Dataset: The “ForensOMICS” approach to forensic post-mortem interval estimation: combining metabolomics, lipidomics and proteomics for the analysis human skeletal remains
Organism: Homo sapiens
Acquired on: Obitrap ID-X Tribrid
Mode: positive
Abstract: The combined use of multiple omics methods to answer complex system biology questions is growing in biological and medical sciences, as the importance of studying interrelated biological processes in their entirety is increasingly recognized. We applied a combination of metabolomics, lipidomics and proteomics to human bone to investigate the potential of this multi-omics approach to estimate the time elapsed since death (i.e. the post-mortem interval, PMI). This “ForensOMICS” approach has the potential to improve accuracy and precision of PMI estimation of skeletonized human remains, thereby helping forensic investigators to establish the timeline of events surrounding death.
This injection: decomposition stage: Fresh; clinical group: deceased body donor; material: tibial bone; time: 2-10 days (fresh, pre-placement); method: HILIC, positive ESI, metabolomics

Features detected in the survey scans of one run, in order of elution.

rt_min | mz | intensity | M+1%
9.21 | 372.223 | 6.6e4 | -
9.21 | 418.205 | 6.5e4 | -
9.21 | 433.282 | 5.8e4 | -
9.21 | 277.126 | 5.7e4 | -
9.21 | 201.240 | 5.7e4 | -
9.21 | 195.087 | 5.6e4 | -
9.22 | 309.152 | 6.6e4 | -
9.23 | 173.461 | 9.5e4 | -
9.24 | 324.163 | 1.3e5 | -
9.25 | 400.218 | 6.9e4 | 35
9.27 | 242.149 | 3.3e5 | 10
9.27 | 433.216 | 1.4e5 | 23
9.27 | 264.131 | 1.3e5 | -
9.27 | 314.181 | 1.1e5 | -
9.27 | 300.201 | 9.2e4 | -
9.28 | 362.179 | 2.7e5 | 18
9.28 | 340.197 | 2.4e5 | 20
9.28 | 411.234 | 5.8e4 | -
9.31 | 196.105 | 1.4e5 | -
9.31 | 240.099 | 6.9e4 | -
9.31 | 555.322 | 6.1e4 | 29
9.34 | 118.086 | 3.2e5 | -
9.34 | 130.158 | 2.4e5 | -
9.34 | 463.227 | 8.8e4 | -
9.35 | 245.149 | 2.4e5 | 12
9.35 | 497.271 | 1.1e5 | -
9.35 | 169.169 | 7.0e4 | -
9.35 | 213.123 | 6.6e4 | -
9.35 | 523.249 | 6.5e4 | -
9.37 | 129.102 | 7.7e4 | -
9.38 | 243.144 | 2.5e5 | 11
9.38 | 214.129 | 2.4e5 | 10
9.40 | 442.192 | 1.6e5 | 28
9.40 | 238.115 | 1.3e5 | -
9.41 | 329.181 | 9.4e4 | -
9.41 | 167.154 | 7.6e4 | -
9.41 | 708.510 | 6.9e4 | -
9.41 | 306.893 | 6.9e4 | -
9.41 | 272.171 | 6.4e4 | -
9.41 | 139.987 | 6.3e4 | -
